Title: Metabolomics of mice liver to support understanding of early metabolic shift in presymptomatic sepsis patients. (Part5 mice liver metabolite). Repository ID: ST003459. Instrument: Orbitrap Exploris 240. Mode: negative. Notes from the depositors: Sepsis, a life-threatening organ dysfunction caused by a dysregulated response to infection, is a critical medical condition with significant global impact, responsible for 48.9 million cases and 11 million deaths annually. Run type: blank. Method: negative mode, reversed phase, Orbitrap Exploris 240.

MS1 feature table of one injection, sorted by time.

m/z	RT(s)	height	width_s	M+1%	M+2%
680.058	706	1.0e5	5	57	34
256.921	706	3.0e4	10	-	-
617.767	706	2.7e4	6	-	-
236.880	706	2.6e4	9	-	-
102.933	707	7.1e4	6	-	-
147.942	707	3.4e4	22	-	-
320.834	707	2.5e4	11	-	-
384.874	707	5.1e4	41	-	-
594.838	707	3.8e4	11	-	-
579.813	707	3.7e4	9	-	-
372.900	707	3.5e4	5	-	-
199.887	707	3.4e4	9	-	-
221.842	707	2.9e4	28	-	-
582.881	707	2.9e4	5	-	-
454.135	707	2.8e4	5	-	-
155.897	708	4.2e4	20	-	-
170.833	708	3.8e4	43	-	-
790.694	708	3.7e4	12	-	-
417.849	708	3.6e4	8	-	-
178.904	708	3.3e4	14	-	-
464.163	708	3.3e4	8	-	-
260.981	708	2.6e4	10	-	-
294.880	709	4.7e4	145	-	-
355.849	709	3.2e4	9	-	-
166.994	709	3.1e4	16	-	-
214.880	709	3.1e4	18	-	-
181.907	709	3.0e4	28	-	-
482.811	709	3.0e4	16	-	-
616.768	709	2.9e4	3	-	-
193.997	709	3.8e4	7	-	-
539.826	709	3.5e4	8	-	-
218.952	709	3.4e4	22	-	-
227.887	709	2.7e4	5	-	-
244.884	709	2.6e4	7	-	-
260.902	709	2.5e4	6	-	-
550.799	710	3.5e4	11	-	-
246.908	710	3.5e4	13	-	-
204.897	710	2.8e4	6	-	-
173.876	710	2.7e4	11	-	-
142.929	710	2.7e4	14	-	-
156.895	711	4.1e4	88	-	-
365.884	711	3.8e4	8	-	-
86.947	711	3.4e4	10	-	-
325.906	711	3.2e4	7	-	-
541.824	711	3.6e4	33	-	-
462.878	712	6.1e4	22	-	-
206.855	712	4.3e4	26	-	-
324.846	712	3.0e4	4	-	-
178.961	712	2.5e4	7	-	-
162.934	713	3.9e4	14	-	-
414.851	713	3.4e4	14	-	-
230.905	713	3.2e4	6	-	-
437.814	713	2.8e4	20	-	-
84.991	713	2.7e4	8	-	-
182.902	713	4.8e4	188	-	-
236.920	713	3.8e4	86	-	-
582.881	713	3.5e4	5	-	-
128.871	713	2.8e4	5	-	-
557.871	714	3.8e4	14	-	-
328.890	714	3.4e4	9	-	-
450.842	714	3.1e4	9	-	-
251.915	715	3.8e4	18	-	-
187.097	715	2.7e4	4	-	-
264.889	715	3.3e4	8	-	-
202.929	716	3.2e4	4	-	-
617.768	716	3.2e4	9	-	-
538.802	716	3.0e4	11	-	-
507.835	716	2.9e4	5	-	-
630.765	716	2.8e4	5	-	-
433.872	716	2.8e4	7	-	-
624.708	716	2.8e4	9	-	-
200.859	717	1.1e5	5	-	-
201.867	717	5.2e4	20	-	-
225.798	717	4.4e4	5	-	-
167.924	717	2.8e4	5	-	-
451.808	717	4.5e4	18	-	-
308.864	717	3.7e4	6	-	-
477.779	717	3.5e4	5	-	-
522.777	717	3.2e4	20	-	-
138.899	717	3.2e4	11	-	-
602.765	717	3.0e4	4	-	-
276.896	717	2.8e4	5	-	-
372.901	718	3.7e4	11	-	-
344.864	718	3.4e4	22	-	-
350.858	718	3.1e4	11	-	-
101.981	718	3.0e4	8	-	-
256.921	718	2.5e4	4	-	-
337.876	718	2.4e4	13	-	-
340.203	719	4.5e4	10	-	-
553.876	719	3.9e4	18	-	-
525.773	719	2.7e4	9	-	-
594.838	719	2.5e4	7	-	-
793.691	719	4.7e4	90	-	-
678.797	719	4.2e4	13	-	-
518.831	719	3.9e4	38	-	-
417.849	719	3.7e4	15	-	-
426.103	719	3.3e4	6	-	-
100.953	719	3.3e4	10	-	-
181.907	719	3.1e4	4	-	-
488.808	719	2.6e4	5	-	-
270.971	720	4.6e4	111	-	-
496.790	720	4.3e4	49	-	-
550.799	720	3.6e4	24	-	-
407.879	720	3.6e4	20	-	-
437.814	720	3.3e4	9	-	-
455.787	720	3.1e4	9	-	-
146.942	720	3.0e4	44	-	-
199.894	720	2.8e4	16	-	-
464.163	720	2.7e4	5	-	-
171.947	721	4.7e4	4	-	-
256.867	721	4.4e4	58	-	-
199.851	721	3.6e4	8	-	-
669.749	721	3.5e4	11	-	-
220.945	721	3.2e4	8	-	-
500.784	721	3.0e4	11	-	-
223.901	721	1.2e5	11	-	-
672.780	721	4.6e4	59	-	-
172.894	721	4.3e4	68	-	-
598.854	721	3.1e4	18	-	-
244.884	721	3.0e4	9	-	-
130.984	721	2.7e4	5	-	-
173.876	722	3.4e4	18	-	-
343.893	722	3.2e4	9	-	-
178.904	722	2.9e4	4	-	-
641.777	722	2.7e4	19	-	-
324.846	722	2.7e4	4	-	-
356.130	722	5.2e4	4	-	-
384.935	722	4.9e4	190	-	-
488.779	722	3.5e4	16	-	-
744.785	722	3.1e4	6	-	-
330.899	722	3.1e4	11	-	-
320.834	722	3.0e4	4	-	-
168.836	722	2.6e4	7	-	-
186.934	723	4.3e4	94	-	-
414.851	723	4.3e4	33	-	-
174.961	723	2.8e4	5	-	-
266.896	724	4.0e4	27	-	-
544.818	724	3.4e4	13	-	-
466.796	724	3.1e4	5	-	-
155.897	724	3.1e4	4	-	-
101.981	724	2.7e4	12	-	-
306.908	724	3.7e4	17	-	-
203.074	724	3.2e4	15	-	-
191.937	724	2.9e4	4	-	-
190.923	724	2.8e4	5	-	-
167.923	724	2.8e4	12	-	-
530.792	724	2.6e4	5	-	-
233.890	725	4.2e4	45	-	-
209.919	725	4.1e4	9	-	-
561.865	725	2.5e4	9	-	-
223.901	726	1.1e5	5	-	-
556.720	726	3.6e4	46	-	-
678.796	726	3.1e4	7	-	-
328.890	726	2.8e4	11	-	-
367.877	726	2.8e4	7	-	-
187.873	726	2.6e4	14	-	-
75.009	726	2.6e4	4	-	-
114.949	726	3.4e4	3	-	-
248.922	726	3.1e4	13	-	-
202.929	726	3.1e4	5	-	-
227.887	726	2.6e4	11	-	-
576.863	727	4.5e4	90	-	-
426.829	727	4.0e4	41	-	-
189.940	727	3.2e4	25	-	-
657.717	727	3.1e4	32	-	-
130.939	727	2.4e4	3	-	-
290.890	728	3.9e4	31	-	-
611.717	728	3.7e4	12	-	-
557.871	728	3.5e4	7	-	-
154.974	728	3.4e4	7	-	-
102.934	728	9.0e4	20	-	-
325.907	728	4.1e4	25	-	-
319.890	728	3.2e4	21	-	-
464.164	728	3.1e4	5	-	-
257.920	728	3.0e4	11	-	-
624.707	728	2.6e4	13	-	-
174.961	728	2.6e4	7	-	-
483.792	729	3.1e4	3	-	-
320.834	729	2.8e4	6	-	-
357.922	730	4.5e4	104	-	-
348.839	730	4.2e4	13	-	-
327.906	730	3.8e4	13	-	-
432.182	730	2.5e4	3	-	-
488.808	730	2.4e4	4	-	-
426.104	730	3.5e4	8	-	-
123.911	730	3.3e4	22	-	-
314.848	730	3.0e4	7	-	-
594.838	731	3.8e4	25	-	-
474.781	731	3.6e4	58	-	-
86.947	731	3.6e4	12	-	-
598.854	731	3.0e4	5	-	-
294.954	732	4.8e4	197	-	-
437.814	732	3.1e4	4	-	-
130.939	732	2.8e4	5	-	-
309.174	732	2.6e4	8	-	-
463.890	732	3.8e4	11	-	-
407.879	732	3.3e4	7	-	-
518.831	733	4.2e4	77	-	-
308.863	733	3.8e4	12	-	-
262.858	733	3.6e4	49	-	-
